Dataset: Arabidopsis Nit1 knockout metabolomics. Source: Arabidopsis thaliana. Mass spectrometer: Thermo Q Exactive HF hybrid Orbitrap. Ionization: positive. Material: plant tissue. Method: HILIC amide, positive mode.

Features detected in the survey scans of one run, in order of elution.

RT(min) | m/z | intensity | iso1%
9.09 | 233.655 | 1.2e6 | -
9.10 | 185.128 | 7.1e6 | 28
9.10 | 369.250 | 6.6e6 | 21
9.11 | 66.068 | 1.2e6 | -
9.11 | 348.071 | 9.7e5 | -
9.11 | 163.071 | 1.4e6 | -
9.11 | 222.061 | 7.7e5 | -
9.12 | 238.038 | 5.5e6 | 6
9.12 | 300.120 | 3.8e6 | 14
9.12 | 142.027 | 3.3e6 | -
9.12 | 172.121 | 2.8e6 | 21
9.12 | 273.109 | 2.6e6 | -
9.12 | 261.054 | 2.4e6 | -
9.12 | 308.092 | 2.3e6 | -
9.12 | 343.234 | 2.0e6 | -
9.12 | 77.281 | 1.8e6 | -
9.12 | 219.098 | 1.2e6 | -
9.12 | 77.282 | 1.1e6 | -
9.12 | 226.647 | 1.1e6 | -
9.13 | 100.076 | 6.8e6 | -
9.13 | 205.082 | 4.2e6 | -
9.13 | 196.962 | 9.7e5 | -
9.15 | 252.108 | 2.8e6 | -
9.15 | 342.140 | 1.4e6 | 12
9.15 | 270.101 | 1.1e6 | -
9.16 | 321.130 | 4.6e6 | 15
9.16 | 130.086 | 4.3e6 | 11
9.16 | 128.071 | 3.5e6 | -
9.16 | 276.119 | 3.0e6 | 16
9.16 | 84.081 | 1.5e6 | -
9.17 | 190.158 | 2.9e6 | -
9.18 | 100.076 | 6.8e6 | -
9.18 | 277.103 | 3.1e6 | -
9.18 | 123.594 | 6.8e6 | -
9.18 | 220.082 | 4.8e6 | -
9.18 | 238.092 | 3.9e6 | -
9.18 | 266.088 | 1.7e6 | -
9.18 | 259.093 | 1.5e6 | -
9.19 | 244.166 | 9.1e5 | -
9.20 | 328.107 | 1.7e6 | -
9.20 | 133.061 | 1.3e6 | -
9.20 | 360.071 | 9.7e5 | -
9.20 | 248.077 | 8.5e5 | -
9.21 | 434.188 | 2.9e6 | 16
9.21 | 269.107 | 1.8e6 | -
9.21 | 550.199 | 1.7e6 | -
9.21 | 439.143 | 1.7e6 | 22
9.21 | 417.161 | 1.1e6 | -
9.22 | 130.050 | 6.7e6 | -
9.22 | 250.093 | 5.8e6 | 9
9.22 | 256.085 | 4.3e6 | 10
9.22 | 177.087 | 3.2e6 | -
9.23 | 292.103 | 6.9e6 | 9
9.23 | 263.088 | 4.2e6 | 11
9.23 | 262.104 | 7.7e5 | -
9.23 | 203.067 | 1.0e6 | -
9.23 | 235.093 | 1.0e6 | -
9.23 | 260.172 | 1.0e6 | -
9.25 | 89.107 | 6.2e6 | 5
9.25 | 214.101 | 7.6e5 | -
9.26 | 100.076 | 7.1e6 | -
9.26 | 275.135 | 4.4e6 | 14
9.26 | 214.078 | 8.7e5 | -
9.28 | 204.087 | 4.0e6 | 8
9.28 | 431.262 | 8.5e5 | -
9.29 | 110.071 | 7.0e6 | -
9.29 | 364.118 | 2.7e6 | 16
9.29 | 263.172 | 2.2e6 | 11
9.29 | 295.060 | 1.7e6 | -
9.29 | 293.098 | 1.3e6 | -
9.29 | 338.156 | 1.3e6 | 13
9.29 | 118.065 | 1.8e6 | -
9.30 | 296.030 | 1.2e6 | -
9.30 | 156.069 | 9.1e5 | -
9.31 | 157.075 | 1.3e6 | -
9.32 | 165.074 | 1.8e6 | -
9.32 | 84.045 | 2.6e6 | -
9.32 | 74.060 | 2.1e6 | -
9.32 | 90.055 | 1.2e6 | -
9.32 | 74.024 | 1.1e6 | -
9.32 | 106.050 | 1.1e6 | -
9.32 | 347.141 | 1.1e6 | 10
9.33 | 178.059 | 8.3e5 | -
9.33 | 206.055 | 7.8e5 | -
9.35 | 118.086 | 3.4e6 | -
9.35 | 259.129 | 1.5e6 | -
9.35 | 170.093 | 4.5e6 | 8
9.35 | 184.083 | 1.0e6 | -
9.37 | 74.097 | 2.1e6 | -
9.37 | 476.162 | 1.9e6 | -
9.37 | 381.080 | 1.1e6 | -
9.37 | 420.163 | 8.6e5 | -
9.38 | 343.124 | 6.1e6 | 12
9.38 | 365.106 | 3.7e6 | 14
9.38 | 388.182 | 3.2e6 | 16
9.38 | 367.140 | 2.8e6 | -
9.38 | 217.119 | 2.1e6 | -
9.38 | 277.151 | 1.8e6 | -
9.38 | 184.066 | 1.6e6 | -
9.38 | 181.071 | 1.2e6 | -
9.38 | 261.120 | 1.0e6 | -
9.38 | 307.198 | 7.9e5 | -
9.39 | 118.065 | 1.8e6 | -
9.40 | 338.186 | 7.3e6 | 18
9.40 | 70.065 | 2.1e6 | -
9.40 | 177.987 | 1.3e6 | -
9.40 | 373.245 | 7.9e5 | -
9.41 | 116.071 | 4.8e6 | -
9.41 | 158.093 | 3.8e6 | -
9.41 | 523.343 | 1.7e6 | 23
9.41 | 172.321 | 1.4e6 | -
9.41 | 197.101 | 1.0e6 | -
9.42 | 109.029 | 6.4e6 | 6
9.42 | 130.098 | 5.0e6 | 3
9.42 | 205.130 | 1.5e6 | -
9.42 | 114.103 | 1.4e6 | -
9.42 | 177.984 | 1.3e6 | -
9.42 | 174.483 | 1.2e6 | -
9.42 | 175.759 | 1.1e6 | -
9.43 | 207.005 | 1.3e6 | -
9.43 | 292.198 | 7.7e5 | -
9.44 | 243.027 | 2.4e6 | -
9.44 | 172.323 | 1.0e6 | -
9.46 | 325.113 | 1.4e6 | 9
9.46 | 85.029 | 1.1e6 | -
9.46 | 343.124 | 1.0e6 | -
9.46 | 97.029 | 9.7e5 | -
9.46 | 127.039 | 8.8e5 | -
9.47 | 157.080 | 1.5e6 | -
9.47 | 145.050 | 9.6e5 | -
9.47 | 527.158 | 9.1e5 | -
9.48 | 244.093 | 5.7e6 | 10
9.48 | 350.229 | 1.9e6 | -
9.48 | 84.045 | 1.7e6 | -
9.48 | 307.162 | 1.7e6 | -
9.48 | 351.213 | 1.6e6 | 19
9.48 | 246.182 | 1.1e6 | -
9.48 | 275.053 | 8.8e5 | -
9.48 | 118.086 | 2.9e6 | -
9.49 | 276.119 | 1.4e6 | -
9.50 | 102.055 | 6.0e6 | -
9.50 | 84.081 | 2.7e6 | 8
9.50 | 221.150 | 1.1e6 | -
9.50 | 129.102 | 1.1e6 | -
9.50 | 786.165 | 1.0e6 | 44
9.51 | 130.050 | 2.9e6 | -
9.52 | 309.130 | 1.2e6 | -
9.52 | 184.064 | 7.6e5 | -
9.52 | 411.272 | 6.7e6 | 21
9.52 | 304.224 | 2.8e6 | 15
9.52 | 367.140 | 2.4e6 | 10
9.52 | 318.203 | 1.2e6 | -
9.52 | 206.056 | 7.8e5 | -
9.53 | 203.103 | 4.5e6 | 8
9.55 | 70.065 | 4.8e6 | 6
9.55 | 117.074 | 5.7e6 | 2
9.55 | 393.235 | 2.5e6 | 14
9.55 | 84.045 | 1.5e6 | -
9.55 | 316.164 | 1.5e6 | 6
9.55 | 392.144 | 1.2e6 | -
9.55 | 134.094 | 1.2e6 | -
9.55 | 97.076 | 7.6e5 | -
9.56 | 146.165 | 6.0e6 | 6
9.56 | 301.224 | 3.8e6 | 13
9.56 | 260.053 | 3.5e6 | 9
9.56 | 118.086 | 3.3e6 | -
9.56 | 409.230 | 1.2e6 | 17
9.56 | 273.120 | 1.1e6 | 9
9.57 | 70.065 | 4.6e6 | 6
9.57 | 98.984 | 1.5e6 | -
9.57 | 278.064 | 1.1e6 | -
9.58 | 88.076 | 4.9e6 | -
9.58 | 118.065 | 1.6e6 | -
9.59 | 134.101 | 2.6e6 | -
9.59 | 84.045 | 1.8e6 | -
9.59 | 247.140 | 1.3e6 | -
9.59 | 264.192 | 9.3e5 | 6
9.60 | 261.037 | 3.1e6 | 8
9.60 | 74.097 | 1.9e6 | -
9.60 | 275.124 | 3.9e6 | 11
9.60 | 204.135 | 2.3e6 | 9
9.60 | 318.130 | 2.3e6 | 16
9.60 | 219.006 | 9.5e5 | -
9.60 | 237.016 | 8.6e5 | -
9.61 | 424.103 | 3.0e6 | 17
9.61 | 262.104 | 1.8e6 | 9
9.61 | 358.161 | 1.8e6 | 10
9.64 | 304.187 | 3.6e6 | 14
9.64 | 326.127 | 2.1e6 | 15
9.65 | 88.076 | 4.9e6 | -
9.65 | 119.082 | 2.6e6 | 7
9.65 | 118.065 | 1.7e6 | -
9.65 | 365.106 | 1.3e6 | -
9.65 | 471.183 | 1.3e6 | 19
9.66 | 360.151 | 4.2e6 | 14
9.66 | 102.055 | 3.4e6 | -
9.66 | 343.124 | 1.1e6 | -
9.66 | 286.140 | 1.0e6 | -
9.66 | 123.055 | 9.5e5 | -
9.66 | 214.080 | 8.2e5 | -
